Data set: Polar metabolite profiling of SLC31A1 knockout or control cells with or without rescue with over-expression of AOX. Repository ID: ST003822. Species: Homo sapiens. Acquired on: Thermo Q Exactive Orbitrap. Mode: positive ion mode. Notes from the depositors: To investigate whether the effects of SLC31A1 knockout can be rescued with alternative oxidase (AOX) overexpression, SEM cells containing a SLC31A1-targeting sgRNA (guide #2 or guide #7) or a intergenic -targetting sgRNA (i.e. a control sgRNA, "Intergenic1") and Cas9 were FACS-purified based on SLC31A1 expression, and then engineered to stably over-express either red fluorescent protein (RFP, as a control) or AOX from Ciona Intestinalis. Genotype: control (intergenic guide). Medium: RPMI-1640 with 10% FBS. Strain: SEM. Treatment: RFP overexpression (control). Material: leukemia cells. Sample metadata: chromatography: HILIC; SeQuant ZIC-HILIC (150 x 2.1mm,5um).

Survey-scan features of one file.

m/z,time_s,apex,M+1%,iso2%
335.944,985,2.7e4,-,-
182.078,990,1.5e5,-,-
352.971,991,3.5e4,-,-
370.981,991,2.7e4,-,-
709.929,991,2.7e4,-,-
122.006,995,4.6e4,-,-
220.925,996,3.1e4,-,-
256.984,998,4.0e4,-,-
298.993,1001,3.2e4,-,-
293.989,1001,2.5e4,-,-
440.942,1004,4.2e4,-,-
163.071,1005,1.1e5,-,-
208.060,1005,3.7e4,-,-
141.051,1007,4.2e4,-,-
575.086,1009,2.5e4,-,-
353.954,1010,3.2e4,-,-
597.069,1010,2.5e4,-,-
293.005,1013,4.7e4,-,-
221.017,1016,7.4e4,-,-
183.102,1016,2.5e4,-,-
129.139,1021,2.2e5,-,-
158.165,1021,2.0e5,-,-
367.093,1021,3.2e4,-,-
400.886,1023,4.7e4,-,-
215.028,1023,2.7e4,-,-
375.936,1024,8.7e4,-,-
278.903,1026,3.7e4,-,-
304.899,1026,3.3e4,-,-
393.946,1027,7.9e4,-,-
137.050,1027,3.6e4,-,-
378.899,1030,5.6e4,-,-
390.876,1030,3.1e4,-,-
375.902,1030,2.7e4,-,-
351.936,1032,1.2e5,-,-
273.960,1032,6.3e4,-,-
202.918,1032,2.8e4,-,-
452.880,1033,7.6e4,-,-
160.901,1033,2.8e4,-,-
143.040,1035,1.7e5,-,-
142.948,1035,6.5e4,-,-
244.933,1035,3.9e4,-,-
165.080,1035,2.4e4,-,-
89.107,1037,1.6e5,-,-
197.017,1037,9.3e4,-,-
198.001,1037,5.6e4,-,-
239.027,1037,4.7e4,-,-
344.891,1037,3.3e4,-,-
237.993,1037,3.0e4,-,-
218.936,1037,2.9e4,-,-
297.959,1038,9.2e4,-,-
135.077,1038,5.5e4,-,-
438.840,1040,6.1e4,-,-
300.884,1040,2.6e4,-,-
163.033,1041,3.7e4,-,-
374.902,1043,2.0e5,-,-
161.050,1043,1.5e5,-,-
315.970,1043,7.4e4,-,-
179.061,1043,5.9e4,-,-
119.040,1043,4.9e4,-,-
140.959,1043,4.3e4,-,-
418.892,1044,4.4e4,-,-
296.925,1046,1.3e5,-,-
422.866,1046,5.3e4,-,-
460.823,1046,2.5e4,-,-
378.873,1047,5.1e4,-,-
202.934,1047,4.6e4,-,-
266.915,1047,4.4e4,-,-
219.983,1047,3.0e4,-,-
161.999,1047,2.7e4,-,-
186.944,1049,1.7e5,12,14
226.937,1049,1.4e5,-,-
164.930,1049,9.9e4,-,-
362.897,1049,7.5e4,-,-
184.920,1049,5.0e4,-,-
400.856,1049,3.8e4,-,-
195.088,1049,3.5e4,-,-
300.897,1049,3.3e4,-,-
322.879,1049,3.3e4,-,-
462.856,1049,2.8e4,-,-
366.871,1049,2.5e4,-,-
292.908,1051,1.2e5,-,-
218.949,1051,6.8e4,-,-
240.931,1051,2.9e4,-,-
204.923,1051,2.6e4,-,-
464.843,1052,7.3e4,-,-
396.847,1052,4.8e4,-,-
462.820,1052,3.4e4,-,-
176.092,1054,4.2e4,-,-
130.958,1055,1.3e5,-,-
112.112,1058,3.8e4,-,-
188.092,1060,7.0e4,-,-
203.223,1061,7.0e4,-,-
234.933,1063,1.9e5,-,-
123.055,1063,1.9e5,-,-
75.055,1063,6.9e4,-,-
274.923,1066,3.7e5,-,-
104.992,1066,2.4e5,-,-
235.016,1066,1.7e5,-,-
70.315,1066,1.3e5,-,-
122.096,1066,1.0e5,-,-
751.766,1067,2.6e5,-,-
634.846,1067,2.1e5,-,-
79.646,1067,1.4e5,-,-
568.839,1067,1.3e5,-,-
655.328,1067,1.1e5,-,-
292.876,1069,3.9e5,-,-
554.811,1069,3.8e5,-,-
677.807,1069,3.4e5,-,-
168.938,1069,3.0e5,-,-
750.295,1069,2.6e5,-,-
91.420,1069,1.0e5,-,-
740.779,1070,4.0e5,-,-
888.736,1070,3.8e5,82,-
728.318,1070,2.7e5,-,-
398.839,1070,2.5e5,-,-
907.272,1070,2.5e5,-,-
644.336,1070,2.1e5,-,-
876.270,1070,2.0e5,-,-
700.791,1070,2.0e5,-,-
235.011,1070,2.0e5,-,-
275.029,1070,1.8e5,-,-
70.753,1070,1.6e5,-,-
82.089,1070,1.6e5,-,-
77.642,1070,1.5e5,-,-
226.905,1070,1.5e5,-,-
88.978,1070,1.2e5,-,-
128.964,1071,3.8e5,-,-
938.275,1071,3.5e5,-,-
572.803,1071,3.5e5,-,-
824.761,1071,3.1e5,-,-
854.287,1071,2.6e5,-,-
332.868,1071,2.6e5,-,-
413.265,1071,2.5e5,-,-
695.845,1071,2.5e5,-,-
969.771,1071,2.3e5,-,-
249.965,1071,2.1e5,-,-
79.647,1071,2.1e5,-,-
594.831,1071,2.1e5,-,-
382.904,1071,2.0e5,-,-
961.723,1071,1.9e5,-,-
528.851,1071,1.8e5,-,-
111.055,1071,1.8e5,-,-
980.262,1071,1.7e5,-,-
484.895,1071,1.6e5,-,-
253.932,1071,1.4e5,-,-
689.768,1071,1.2e5,-,-
98.309,1071,1.1e5,-,-
73.195,1071,1.1e5,-,-
939.746,1073,3.7e5,-,-
128.939,1073,3.3e5,-,-
572.849,1073,3.0e5,-,-
896.281,1073,2.9e5,66,-
865.278,1073,2.9e5,63,-
128.927,1073,2.8e5,-,-
929.757,1073,2.6e5,-,-
697.316,1073,2.1e5,-,-
801.308,1073,2.0e5,-,-
762.758,1073,2.0e5,-,-
73.196,1073,1.8e5,-,-
803.281,1073,1.6e5,-,-
252.921,1073,1.4e5,-,-
781.797,1073,1.4e5,-,-
357.907,1073,1.4e5,-,-
100.751,1073,7.3e4,-,-
128.968,1074,3.8e5,-,-
561.826,1074,3.8e5,-,-
466.841,1074,3.8e5,-,-
170.950,1074,3.6e5,-,-
637.792,1074,3.6e5,-,-
302.904,1074,3.2e5,-,-
168.953,1074,2.9e5,-,-
739.309,1074,2.7e5,133,-
793.760,1074,2.6e5,-,-
123.055,1074,2.5e5,-,-
72.758,1074,2.4e5,-,-
510.850,1074,2.3e5,-,-
731.748,1074,2.1e5,-,-
908.741,1074,2.0e5,-,-
747.826,1074,1.9e5,-,-
611.864,1074,1.7e5,-,-
248.931,1074,1.7e5,-,-
75.200,1074,1.7e5,-,-
408.868,1074,1.6e5,-,-
708.307,1074,1.5e5,96,-
421.900,1074,1.3e5,-,-
100.752,1074,1.3e5,-,-
971.242,1074,1.3e5,-,-
801.809,1076,3.8e5,53,-
404.885,1076,3.4e5,-,-
897.751,1076,3.1e5,-,-
659.774,1076,2.9e5,63,-
823.290,1076,2.4e5,-,-
812.299,1076,2.3e5,117,-
70.315,1076,2.2e5,-,-
721.774,1076,2.2e5,-,-
80.085,1076,1.1e5,-,-
781.297,1077,3.5e5,-,-
519.838,1077,2.9e5,-,-
213.110,1077,2.7e5,-,-
462.877,1077,2.7e5,-,-
949.259,1077,2.6e5,65,-
274.789,1077,2.0e5,-,-
678.808,1077,2.0e5,-,-
877.741,1077,1.6e5,-,-
72.757,1077,1.1e5,-,-
539.847,1079,4.0e5,-,-
729.789,1079,3.7e5,-,-
234.933,1079,3.5e5,-,-
907.773,1079,3.0e5,-,-
770.306,1079,2.9e5,-,-
686.324,1079,2.5e5,-,-
885.289,1079,2.3e5,156,-
638.793,1079,2.0e5,-,-
616.810,1079,1.9e5,-,-
960.752,1079,1.7e5,-,-
317.915,1079,1.7e5,-,-
342.895,1079,1.6e5,-,-
217.105,1079,1.5e5,-,-
274.931,1079,1.3e5,-,-
75.199,1079,1.1e5,-,-
86.974,1079,1.1e5,-,-
85.219,1079,1.0e5,-,-
667.790,1080,3.8e5,-,-
870.695,1080,3.5e5,-,-
970.739,1080,3.1e5,-,-
972.715,1080,2.7e5,-,-
315.936,1080,2.7e5,-,-
655.328,1080,1.9e5,-,-
168.940,1080,1.7e5,-,-
728.818,1080,1.5e5,-,-
355.928,1080,1.4e5,-,-
320.903,1082,3.9e5,-,-
488.868,1082,2.7e5,-,-
976.660,1082,2.6e5,-,-
381.903,1082,2.6e5,-,-
981.734,1082,2.5e5,-,-
656.830,1082,2.5e5,-,-
72.081,1082,2.2e5,-,-
70.315,1082,1.5e5,-,-
226.937,1082,1.3e5,-,-
130.050,1082,1.1e5,-,-
532.834,1083,1.2e5,-,-
504.806,1083,9.2e4,-,-
815.742,1085,2.0e5,-,-
292.908,1085,1.6e5,-,-
172.153,1085,1.1e5,-,-
186.944,1086,1.4e5,-,-
254.932,1086,1.0e5,-,-
273.167,1086,7.9e4,-,-
75.055,1086,6.5e4,-,-
286.928,1088,2.0e5,-,-
90.091,1088,9.7e4,-,-
213.160,1088,8.0e4,-,-
146.081,1089,1.1e5,-,-
420.331,1089,1.1e5,-,-
180.964,1090,3.0e5,-,-
148.060,1090,7.7e4,-,-
358.880,1090,7.2e4,-,-
726.788,1090,6.6e4,-,-
140.972,1092,2.7e5,-,-
830.775,1092,1.0e5,-,-
608.776,1093,2.5e5,-,-
944.721,1093,1.1e5,-,-
780.705,1093,1.1e5,-,-
122.096,1093,7.8e4,-,-
151.097,1093,7.6e4,-,-
903.767,1093,6.8e4,-,-
112.039,1093,6.4e4,-,-
179.064,1093,4.4e4,-,-
692.779,1095,3.2e5,-,-
630.780,1095,3.1e5,-,-
674.741,1095,2.4e5,-,-
838.758,1095,2.1e5,-,-
652.764,1095,1.9e5,-,-
736.745,1095,1.8e5,-,-
710.816,1095,1.6e5,-,-
146.931,1095,1.4e5,-,-
820.728,1095,1.3e5,-,-
336.871,1095,1.2e5,-,-
704.802,1095,1.0e5,-,-
735.803,1095,1.0e5,-,-
776.759,1095,9.6e4,-,-
642.808,1095,7.4e4,-,-
860.741,1095,6.6e4,-,-
777.790,1095,6.3e4,-,-
202.180,1095,4.7e4,-,-
586.819,1096,3.9e5,-,-
564.836,1096,3.7e5,-,-
670.801,1096,3.5e5,-,-
648.818,1096,3.4e5,-,-
546.804,1096,3.3e5,-,-
608.802,1096,2.8e5,-,-
732.799,1096,2.6e5,-,-
714.763,1096,2.5e5,-,-
144.921,1096,2.3e5,-,-
754.776,1096,2.2e5,-,-
816.781,1096,1.8e5,-,-
798.743,1096,1.7e5,-,-
436.840,1096,1.6e5,-,-
900.763,1096,1.6e5,-,-
82.026,1096,1.5e5,-,-
922.747,1096,1.4e5,-,-
626.835,1096,1.3e5,-,-
984.745,1096,1.1e5,-,-
144.918,1096,8.8e4,-,-
74.060,1096,8.1e4,-,-
842.704,1096,7.1e4,-,-
374.865,1096,5.4e4,-,-
163.075,1096,4.9e4,-,-
464.817,1098,1.1e5,-,-
758.723,1098,8.2e4,-,-
938.719,1098,7.3e4,-,-
226.911,1098,7.1e4,-,-
960.697,1098,6.3e4,-,-
178.123,1098,5.6e4,-,-
124.039,1098,4.3e4,-,-
482.855,1098,4.2e4,-,-
144.922,1099,2.9e5,-,-
330.876,1099,2.6e5,-,-
144.932,1099,2.0e5,-,-
664.792,1099,1.9e5,-,-
602.794,1099,1.6e5,-,-
562.774,1099,1.5e5,-,-
686.770,1099,1.5e5,-,-
646.755,1099,1.4e5,-,-
690.716,1099,1.4e5,-,-
668.738,1099,1.2e5,-,-
708.754,1099,1.2e5,-,-
748.768,1099,1.2e5,-,-
730.737,1099,1.2e5,-,-
480.791,1099,9.5e4,-,-
144.973,1099,9.4e4,-,-
814.718,1099,6.4e4,-,-
458.874,1099,6.0e4,-,-
752.715,1099,5.9e4,-,-
314.890,1099,5.5e4,-,-
836.697,1099,5.3e4,-,-
129.102,1099,4.5e4,-,-
560.827,1099,4.5e4,-,-
496.830,1101,3.3e5,-,-
584.756,1101,3.1e5,-,-
123.055,1101,2.3e5,-,-
580.811,1101,2.2e5,-,-
518.812,1101,2.1e5,-,-
189.196,1101,8.8e4,-,-
684.708,1101,8.3e4,-,-
854.733,1101,8.2e4,-,-
374.891,1101,8.0e4,-,-
414.005,1101,7.8e4,-,-
136.022,1101,6.7e4,-,-
688.770,1101,4.7e4,-,-
604.792,1101,4.4e4,-,-
452.321,1101,4.0e4,-,-
309.226,1101,3.6e4,-,-
582.810,1101,3.3e4,-,-
518.786,1102,3.3e5,-,-
434.829,1102,3.3e5,-,-
456.811,1102,3.2e5,-,-
558.828,1102,2.4e5,-,-
540.795,1102,1.9e5,-,-
624.772,1102,1.7e5,-,-
534.761,1102,1.7e5,-,-
414.819,1102,1.5e5,-,-
624.746,1102,1.3e5,-,-
430.792,1102,9.5e4,-,-
352.844,1102,8.2e4,-,-
586.755,1102,7.0e4,-,-
308.881,1102,6.3e4,-,-
768.690,1102,6.2e4,-,-
498.829,1102,6.0e4,-,-
452.814,1102,5.8e4,-,-
270.900,1102,5.6e4,-,-
536.759,1102,5.5e4,-,-
520.810,1102,4.8e4,-,-
157.134,1102,4.3e4,-,-
730.709,1102,3.9e4,-,-
228.232,1102,3.5e4,-,-
80.954,1104,2.8e5,-,-
144.922,1104,2.4e5,-,-
244.883,1104,2.0e5,-,-
240.886,1104,1.6e5,-,-
702.745,1104,1.4e5,-,-
662.730,1104,1.0e5,-,-
144.935,1104,9.6e4,-,-
160.908,1104,9.6e4,-,-
433.330,1104,9.3e4,-,-
144.882,1104,8.7e4,-,-
706.690,1104,8.4e4,-,-
832.755,1104,7.9e4,-,-
696.736,1104,7.5e4,-,-
520.785,1104,5.8e4,-,-
371.314,1104,5.5e4,-,-
250.051,1104,5.4e4,-,-
129.066,1104,5.0e4,-,-
852.670,1104,5.0e4,-,-
222.917,1104,5.0e4,-,-
174.076,1104,4.8e4,-,-
656.695,1104,3.5e4,-,-
114.055,1104,3.0e4,-,-
784.663,1104,2.7e4,-,-
